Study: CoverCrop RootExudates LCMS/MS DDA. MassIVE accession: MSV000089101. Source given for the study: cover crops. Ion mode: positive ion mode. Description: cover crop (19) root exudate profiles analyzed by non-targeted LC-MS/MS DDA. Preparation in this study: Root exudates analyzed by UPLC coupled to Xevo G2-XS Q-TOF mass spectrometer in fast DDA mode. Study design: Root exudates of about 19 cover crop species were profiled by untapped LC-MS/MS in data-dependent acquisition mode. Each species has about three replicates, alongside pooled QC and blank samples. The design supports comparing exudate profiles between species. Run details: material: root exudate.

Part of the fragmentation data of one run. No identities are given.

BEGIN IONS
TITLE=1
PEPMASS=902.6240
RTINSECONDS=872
902.6276 100
312.2709 6
830.5807 5
874.1072 5
856.7260 5
155.9900 3
625.5218 3
405.1081 3
875.5423 2
253.2921 2
611.4822 2
484.9430 2
485.4204 2
585.3372 2
818.7154 2
875.6148 2
825.1072 2
899.0320 2
END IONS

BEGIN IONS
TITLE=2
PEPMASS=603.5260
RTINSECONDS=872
143.1005 100
245.1163 94
531.4418 90
559.4913 54
116.0566 50
594.6879 50
593.1002 48
406.3177 40
249.1538 38
302.0810 38
417.2937 38
563.9509 38
END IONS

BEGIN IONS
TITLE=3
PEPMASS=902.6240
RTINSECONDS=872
902.6288 100
79.0552 8
753.7559 7
568.0651 5
113.1383 4
389.2540 4
780.9849 3
632.5198 2
698.5078 2
386.2277 2
115.0742 2
446.2775 2
386.3645 2
849.2997 2
END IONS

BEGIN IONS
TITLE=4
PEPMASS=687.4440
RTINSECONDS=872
351.2008 100
653.4901 77
426.2906 70
604.9753 68
625.5996 68
524.3141 66
433.2602 53
621.1355 53
59.0485 47
530.4368 47
641.2316 47
516.9387 45
537.9866 43
661.4097 43
205.0884 38
268.2236 38
651.9194 38
668.9587 38
684.6356 38
END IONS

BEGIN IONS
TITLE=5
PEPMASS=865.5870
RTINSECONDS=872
865.5903 100
733.4909 5
751.1705 5
833.5438 4
263.1826 3
523.6650 3
477.3345 3
821.5045 3
803.6113 3
99.0784 3
784.9390 3
820.4357 3
END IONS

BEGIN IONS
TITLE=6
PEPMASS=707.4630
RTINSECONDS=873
663.4544 100
607.3969 61
663.4268 49
689.4566 37
254.2011 28
495.2998 28
436.1814 24
360.2222 22
446.4013 20
159.1368 19
625.9841 19
650.4438 19
253.0063 18
607.4562 18
617.9392 18
463.3122 17
607.3705 17
697.4252 17
END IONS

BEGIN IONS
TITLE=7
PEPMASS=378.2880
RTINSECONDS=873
233.2395 100
304.0753 92
89.0652 63
293.1076 62
179.0715 45
101.0784 37
275.0811 34
307.0917 34
378.2843 32
317.1168 31
333.0721 29
223.0902 28
END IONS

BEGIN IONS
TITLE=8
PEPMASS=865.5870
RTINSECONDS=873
865.5894 100
472.4324 12
476.2988 8
718.4924 7
837.5633 6
511.3802 5
474.5633 5
611.2411 5
524.2679 5
612.7224 5
741.6122 5
856.5635 5
684.9247 4
END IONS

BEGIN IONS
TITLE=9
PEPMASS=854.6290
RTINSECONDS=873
854.6389 100
287.2029 13
496.3420 12
712.0505 7
757.9076 6
603.3953 6
807.5524 6
836.6861 5
837.0534 5
407.3012 5
683.6509 5
791.7174 5
END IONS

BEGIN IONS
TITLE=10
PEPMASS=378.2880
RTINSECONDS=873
224.1435 100
165.0236 96
337.1875 96
361.1663 81
201.0513 77
254.1352 77
279.1017 77
221.1255 73
319.1581 73
107.9681 69
279.0694 69
363.1701 69
END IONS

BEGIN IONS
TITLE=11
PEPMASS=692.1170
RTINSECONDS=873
692.1251 100
680.4560 6
441.4062 6
608.5950 6
449.2695 5
215.1622 5
633.5053 5
688.0528 5
614.9068 4
570.9904 4
322.1926 4
625.2921 4
468.3225 4
486.0971 4
621.4280 4
635.3839 4
676.7639 4
266.2502 4
408.1687 4
435.2740 4
END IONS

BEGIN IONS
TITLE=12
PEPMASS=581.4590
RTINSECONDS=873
581.4530 100
554.3425 69
165.1722 51
326.3135 44
149.1207 34
555.3352 33
282.2793 31
436.9472 25
564.5505 25
522.3436 24
575.4340 24
214.1317 21
313.2224 21
343.3298 20
348.6823 20
282.2651 18
325.3297 18
344.3369 17
371.3691 17
205.1655 16
188.1055 15
540.9367 15
563.5624 15
END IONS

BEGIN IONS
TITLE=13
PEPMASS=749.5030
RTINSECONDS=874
727.5000 100
343.2264 86
238.1436 71
582.2982 67
703.4891 67
447.2894 64
486.3975 60
461.2838 57
678.5197 55
465.3432 52
419.9602 50
255.2339 48
345.0879 48
583.2232 48
270.2491 45
301.0765 45
307.8907 43
607.3975 43
653.4073 43
702.5279 43
END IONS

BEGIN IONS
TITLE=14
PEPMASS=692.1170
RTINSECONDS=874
692.1235 100
421.8142 7
534.3986 6
489.3741 6
340.7725 5
438.3037 5
436.3012 5
463.3033 4
598.3773 4
269.1319 4
675.5684 4
557.3972 3
570.6949 3
94.0399 3
352.8984 3
186.9270 3
530.1511 3
545.4542 3
END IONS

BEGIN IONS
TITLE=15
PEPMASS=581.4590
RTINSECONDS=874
554.3077 100
87.0497 67
337.2039 60
234.1184 56
319.1802 56
327.1924 56
499.3444 53
553.3325 53
553.4432 53
206.9336 51
282.2981 51
495.3395 49
498.9741 47
343.3285 42
431.4094 42
133.0882 40
186.1297 40
235.1278 40
336.3197 40
554.3492 40
END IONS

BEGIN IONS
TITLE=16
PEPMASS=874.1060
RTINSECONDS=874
874.0978 100
710.3851 2
866.5015 2
556.9559 2
684.9077 2
572.0013 2
277.7144 2
266.8672 1
535.3237 1
741.6851 1
790.9233 1
801.0942 1
836.5245 1
END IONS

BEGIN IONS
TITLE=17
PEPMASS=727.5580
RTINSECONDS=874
727.5635 100
263.1743 9
573.5032 7
276.1986 6
686.4316 6
560.5009 5
467.2971 5
447.4060 4
473.8553 4
705.8431 4
419.3560 4
685.4722 4
259.0923 3
560.4822 3
682.5807 3
374.2988 3
686.3925 3
374.3131 3
709.6143 3
420.3853 3
375.3023 3
405.3297 3
685.4422 3
699.4727 3
END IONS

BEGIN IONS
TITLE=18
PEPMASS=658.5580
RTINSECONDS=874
658.5563 100
459.2833 45
620.7219 18
653.0864 15
307.0529 13
613.5217 13
495.1712 12
376.3243 11
420.8719 11
113.0928 11
605.5129 11
618.9893 11
END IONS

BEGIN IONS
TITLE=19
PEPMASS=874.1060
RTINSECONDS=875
874.0999 100
755.5123 3
852.9032 3
466.2764 3
801.0417 2
336.1278 2
511.4248 2
306.1491 2
632.9001 2
789.4701 2
551.5016 2
612.8945 2
565.3056 2
730.6307 2
END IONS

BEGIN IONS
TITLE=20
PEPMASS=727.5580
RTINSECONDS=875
374.2986 100
276.1848 71
686.4377 70
419.3727 41
186.1288 40
375.3148 36
405.3540 35
376.3183 28
685.4164 23
475.9706 19
207.1591 18
560.4819 18
683.5589 17
514.3867 16
117.0877 15
275.1103 15
277.1988 15
420.3677 15
646.9375 15
447.4019 15
620.0707 15
558.2684 14
665.6030 14
112.0675 13
419.3455 13
608.4349 13
280.2326 13
381.2394 13
END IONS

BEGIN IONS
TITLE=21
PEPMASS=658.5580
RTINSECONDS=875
89.0641 100
282.1180 73
422.2972 64
234.0305 53
492.2689 49
333.1938 47
358.2224 47
492.3736 47
164.9200 44
376.3156 44
177.1030 40
204.0759 40
377.1278 40
459.2693 40
491.2635 40
565.3674 40
END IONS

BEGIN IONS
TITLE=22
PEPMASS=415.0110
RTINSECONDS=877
326.9677 100
289.1486 15
327.9693 11
334.3127 8
229.7719 6
64.9826 5
217.1071 5
175.0987 5
73.0470 4
313.1557 4
343.0481 4
203.0696 4
398.3825 4
73.0406 4
111.0123 4
341.1572 4
399.0000 4
END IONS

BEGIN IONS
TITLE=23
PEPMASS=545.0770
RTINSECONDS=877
374.0779 100
323.9278 91
454.2804 88
220.1590 64
233.9193 64
133.0850 61
499.3306 58
266.1790 55
326.1567 55
545.0750 55
END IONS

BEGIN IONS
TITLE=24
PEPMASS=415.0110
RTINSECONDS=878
326.9659 100
231.0665 14
327.9792 12
303.2665 9
327.9597 8
263.1233 8
373.1735 5
157.1244 4
399.0013 4
74.0961 4
243.1108 4
338.1642 4
73.0470 4
111.0080 3
229.1014 3
327.0047 3
327.0442 3
356.2527 3
END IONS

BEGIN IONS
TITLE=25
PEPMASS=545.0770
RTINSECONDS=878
447.4270 100
183.0930 57
209.1300 51
513.7927 49
344.8960 47
366.3013 45
403.3454 45
347.0079 40
368.2224 38
505.0050 38
END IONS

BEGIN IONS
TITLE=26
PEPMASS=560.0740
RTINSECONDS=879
138.0745 100
361.1998 86
139.9130 64
END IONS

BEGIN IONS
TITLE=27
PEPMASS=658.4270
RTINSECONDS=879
640.5804 100
459.2725 72
642.4083 44
215.1455 43
580.3764 39
240.9997 37
257.1497 35
305.2053 35
547.2540 35
161.0131 33
576.9493 33
END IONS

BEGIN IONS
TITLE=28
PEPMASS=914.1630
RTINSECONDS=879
914.1753 100
215.1479 33
302.7116 26
788.9592 23
545.8339 20
487.3289 19
302.2136 18
562.4883 16
244.1665 15
563.3721 15
744.9680 15
761.9308 15
497.4248 14
292.1986 13
570.2310 13
157.1193 13
389.2702 12
745.9814 12
879.6646 12
159.1381 11
828.7571 11
856.5992 11
216.1509 11
233.1637 11
503.3328 11
739.4873 11
743.5393 11
795.5793 11
END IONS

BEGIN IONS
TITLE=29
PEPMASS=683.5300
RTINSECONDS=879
683.5245 100
387.2004 7
172.0921 6
117.0899 6
525.3500 5
147.0730 5
341.0135 5
490.1322 4
547.6524 4
131.0704 4
623.4341 4
656.3324 4
397.2366 3
END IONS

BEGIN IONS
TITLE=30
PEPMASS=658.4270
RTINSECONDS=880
133.0845 100
453.3127 65
177.1052 60
471.4438 40
491.2766 40
573.1888 35
134.0908 34
210.1332 34
319.2215 34
376.3329 32
591.5365 31
294.0018 29
539.2439 29
END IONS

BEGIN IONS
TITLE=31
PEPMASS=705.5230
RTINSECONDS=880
705.5269 100
244.1735 13
663.4523 11
243.1313 11
239.0863 8
558.4503 6
121.1014 6
113.1313 5
210.1896 5
621.4161 5
197.0758 5
242.1944 5
379.3447 5
633.4153 5
693.4774 5
301.2802 5
505.3269 5
608.3961 5
634.7563 5
664.6894 5
END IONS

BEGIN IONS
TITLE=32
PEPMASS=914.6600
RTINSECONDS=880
743.9374 100
778.5187 77
892.9520 59
244.1735 41
420.2054 41
273.8745 39
302.7130 39
718.2251 39
740.4793 38
381.1883 36
473.2599 36
177.1184 33
418.2790 32
133.0826 30
159.1432 30
652.4333 30
870.9670 30
596.3499 29
233.1846 28
235.1600 28
852.5563 28
139.9098 26
302.2090 26
795.5485 26
END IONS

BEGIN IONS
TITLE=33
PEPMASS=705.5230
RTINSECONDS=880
705.5255 100
235.1053 14
369.2491 14
643.5342 11
683.9680 11
651.4448 11
445.0995 9
186.1245 8
447.2763 8
505.3467 8
677.4396 8
422.1755 8
606.1711 8
END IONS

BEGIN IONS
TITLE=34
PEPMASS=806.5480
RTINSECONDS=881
806.5526 100
765.5291 8
721.7992 5
413.3394 5
583.9521 4
186.1212 4
636.9593 4
789.6339 4
389.2453 3
755.8998 3
424.3868 3
622.1254 3
END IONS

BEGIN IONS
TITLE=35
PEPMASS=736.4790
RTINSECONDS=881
736.4779 100
74.0979 20
335.2086 14
669.4376 14
634.4185 14
654.9485 13
255.2360 11
320.9466 11
118.0918 9
691.3305 9
732.5255 9
251.0509 9
567.0081 9
598.3732 9
668.2679 8
297.2794 8
600.9283 8
721.8105 8
259.1230 7
274.8382 7
382.2866 7
END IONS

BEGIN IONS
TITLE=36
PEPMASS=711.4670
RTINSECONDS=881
711.4567 100
551.3743 30
146.1150 18
356.2152 10
525.3225 8
299.0574 8
395.7368 8
621.4739 8
155.1053 7
178.0945 7
627.2527 6
END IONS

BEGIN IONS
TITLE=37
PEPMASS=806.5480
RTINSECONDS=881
806.5430 100
605.4183 20
666.4554 9
467.1651 8
268.2673 7
743.4661 7
791.5092 7
624.7440 7
420.1855 7
680.4783 6
366.7498 6
371.2413 6
531.1462 6
707.1309 6
665.4424 6
389.2520 5
412.8417 5
441.8207 5
791.3876 5
803.9344 5
END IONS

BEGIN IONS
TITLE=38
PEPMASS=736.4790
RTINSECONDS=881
736.4863 100
692.1500 22
277.1656 7
516.8430 7
107.9698 7
238.1502 6
435.2695 6
611.0216 6
686.9302 6
74.0930 5
355.1196 5
189.0158 5
601.1910 5
712.5488 5
END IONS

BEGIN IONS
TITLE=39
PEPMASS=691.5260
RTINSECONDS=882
691.5195 100
435.2675 15
369.3977 13
449.2963 12
311.3296 12
632.2592 9
525.2858 8
64.9811 8
430.9150 8
115.0764 7
463.3213 7
317.2834 7
524.4567 7
646.3235 7
598.8886 7
97.0288 6
81.0293 6
389.3018 6
169.0447 5
291.1158 5
545.4637 5
582.3349 5
END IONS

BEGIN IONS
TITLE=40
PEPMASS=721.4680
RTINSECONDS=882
721.4644 100
117.0945 17
264.1986 15
590.4287 14
463.3757 13
565.3025 12
659.0003 12
680.3923 11
535.3734 10
675.4294 10
385.2365 9
646.7266 9
END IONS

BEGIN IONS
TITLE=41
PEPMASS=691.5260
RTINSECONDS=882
599.1611 100
545.4616 49
664.1259 48
435.2761 40
591.3845 24
606.1274 24
211.0536 23
243.1636 22
307.2721 22
523.3332 22
546.4588 22
433.9750 20
523.4766 20
525.0918 20
107.0868 18
255.2382 18
570.7214 18
642.9375 18
END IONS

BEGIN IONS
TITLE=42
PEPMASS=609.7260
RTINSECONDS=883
567.8135 100
520.0221 93
604.8652 69
567.9315 62
368.9903 53
313.2727 49
END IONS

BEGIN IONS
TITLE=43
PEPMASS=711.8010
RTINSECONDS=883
711.7970 100
632.1525 13
108.0567 12
439.2877 11
472.0922 10
231.9701 9
627.0972 9
117.0904 8
455.2501 8
476.9188 8
698.3872 8
END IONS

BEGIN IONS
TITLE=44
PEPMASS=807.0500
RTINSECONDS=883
807.0472 100
301.1190 14
211.1048 12
671.4358 12
767.0411 11
398.0459 9
90.9788 9
387.1094 8
795.4946 8
723.5809 8
527.0778 7
359.2422 7
745.7981 7
233.1813 7
367.2823 7
235.0859 6
739.4426 6
774.3849 6
END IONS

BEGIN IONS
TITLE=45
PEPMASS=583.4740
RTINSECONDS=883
583.4814 100
281.0016 7
409.2570 6
133.0826 5
499.2776 5
543.4811 5
372.2313 4
412.0953 4
509.1947 4
282.2983 4
END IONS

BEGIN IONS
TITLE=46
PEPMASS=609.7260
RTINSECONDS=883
572.4902 100
521.1217 68
603.7243 60
518.8867 54
606.2374 53
193.1194 46
344.9767 46
END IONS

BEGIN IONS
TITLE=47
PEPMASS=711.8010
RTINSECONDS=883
711.8094 100
545.3639 5
99.0746 4
630.9973 3
493.9800 3
594.3860 3
657.5854 3
191.1106 2
583.3828 2
233.1407 2
431.3188 2
482.1638 2
666.4593 2
695.6215 2
END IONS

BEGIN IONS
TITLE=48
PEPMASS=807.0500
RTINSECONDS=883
807.0438 100
552.9298 15
575.7560 12
176.1225 12
637.1452 10
766.5392 9
745.5127 9
785.5333 8
397.0438 8
608.4678 7
614.3806 7
778.5070 7
591.3590 6
429.2852 6
315.1501 6
341.2050 6
407.2894 5
477.3127 5
563.3850 5
710.4363 5
763.6205 5
791.7067 5
END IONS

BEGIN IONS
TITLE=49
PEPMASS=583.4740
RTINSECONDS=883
133.0891 100
327.2183 81
212.0417 71
543.4439 62
537.3602 57
89.0614 50
81.0287 48
515.4409 48
539.5489 48
281.2999 43
END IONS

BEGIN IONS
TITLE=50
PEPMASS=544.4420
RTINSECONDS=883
367.8336 100
513.6274 42
177.0881 41
259.1308 39
444.3459 39
416.2549 29
507.4087 29
363.0986 28
516.2692 28
516.2971 28
219.1048 26
519.8439 26
527.2719 26
END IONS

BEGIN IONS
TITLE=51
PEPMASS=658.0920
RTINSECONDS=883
133.0852 100
259.1059 53
608.1654 53
381.4280 43
648.5676 41
179.1191 40
459.2922 38
555.9212 34
580.4314 34
90.0553 33
437.0969 33
177.1121 31
241.2979 31
296.8550 31
399.2482 31
403.1413 31
559.1801 31
END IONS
